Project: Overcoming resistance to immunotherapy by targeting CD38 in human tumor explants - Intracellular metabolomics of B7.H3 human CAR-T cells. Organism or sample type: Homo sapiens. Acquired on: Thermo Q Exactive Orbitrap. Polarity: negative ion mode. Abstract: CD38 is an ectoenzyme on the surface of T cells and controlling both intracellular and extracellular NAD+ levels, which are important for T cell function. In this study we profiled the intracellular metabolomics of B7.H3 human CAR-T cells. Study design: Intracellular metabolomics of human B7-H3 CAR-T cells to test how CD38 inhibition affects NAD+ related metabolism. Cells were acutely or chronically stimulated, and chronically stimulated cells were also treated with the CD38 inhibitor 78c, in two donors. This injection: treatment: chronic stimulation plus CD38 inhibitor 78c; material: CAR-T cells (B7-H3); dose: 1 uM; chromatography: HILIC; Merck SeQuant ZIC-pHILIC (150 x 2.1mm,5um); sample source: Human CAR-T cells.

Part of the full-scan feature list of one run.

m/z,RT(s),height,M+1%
175.024,278,2.4e7,7
287.040,278,1.8e7,12
243.050,278,5.8e6,-
509.077,278,4.3e6,24
73.029,278,4.2e6,4
227.019,278,2.2e6,12
477.051,278,2.1e6,18
151.003,278,1.9e6,-
132.056,280,1.9e6,-
145.052,280,1.9e6,-
94.980,281,1.9e7,-
129.019,282,9.3e6,5
110.975,282,3.6e6,-
399.023,282,3.0e6,12
132.056,288,1.8e6,-
174.098,294,2.2e7,-
164.071,294,3.8e6,10
106.041,294,3.3e6,-
132.056,294,1.8e6,-
173.095,294,1.7e6,-
106.041,300,6.9e6,-
107.036,300,5.8e6,5
132.056,300,4.5e6,-
145.052,300,3.3e6,-
121.052,300,2.8e6,-
171.067,300,2.7e6,-
123.056,300,2.5e6,-
131.036,300,2.1e6,-
118.041,300,2.0e6,-
135.056,300,1.9e6,-
157.052,300,1.9e6,-
109.040,303,2.3e6,-
148.051,303,1.7e6,-
413.083,310,5.0e6,-
132.056,313,1.7e6,-
128.035,316,4.3e6,-
91.040,316,2.5e6,-
200.056,318,2.8e6,9
94.980,321,1.8e7,-
171.077,321,3.4e6,10
229.082,321,2.5e6,-
146.045,322,3.4e6,6
259.045,325,3.2e6,12
359.061,325,3.1e6,-
328.980,325,1.6e6,11
147.030,326,2.4e7,6
303.052,326,9.4e6,12
106.041,326,3.2e6,-
302.068,326,2.3e6,14
132.056,326,2.2e6,-
302.056,326,2.1e6,-
251.003,328,3.8e6,-
137.104,331,1.8e7,-
130.087,331,1.0e7,7
107.036,331,5.4e6,4
106.041,331,4.3e6,-
132.056,331,3.4e6,-
145.052,331,2.4e6,-
172.957,331,2.4e6,-
131.036,331,2.1e6,-
121.052,331,2.0e6,-
135.056,331,1.8e6,-
171.067,331,1.7e6,-
94.980,337,1.8e7,-
166.054,339,1.8e6,-
94.980,345,1.8e7,-
305.051,349,1.2e7,13
245.030,349,2.9e6,11
137.104,360,1.0e7,-
130.087,360,5.7e6,-
107.036,361,2.0e6,-
337.041,374,2.4e6,-
145.014,378,3.6e6,5
191.019,379,3.5e6,7
89.024,379,2.9e6,-
233.030,379,1.7e6,-
142.998,379,1.6e6,6
154.057,383,3.4e6,-
128.035,387,1.9e6,-
141.017,400,1.9e6,-
365.036,407,6.2e6,-
141.017,422,2.6e6,4
128.035,428,3.9e7,5
171.077,428,1.8e6,10
173.009,429,1.0e8,7
153.067,429,9.5e6,8
111.008,429,9.4e6,6
273.072,429,3.2e6,11
323.061,429,3.2e6,13
119.035,429,3.0e6,4
135.056,429,2.2e6,8
246.061,429,1.8e6,10
109.040,429,1.7e6,6
147.029,431,2.3e7,6
87.008,431,5.7e6,-
165.066,431,5.2e6,10
101.024,431,4.7e6,5
231.050,431,3.4e6,13
152.083,431,3.1e6,8
150.067,431,2.9e6,11
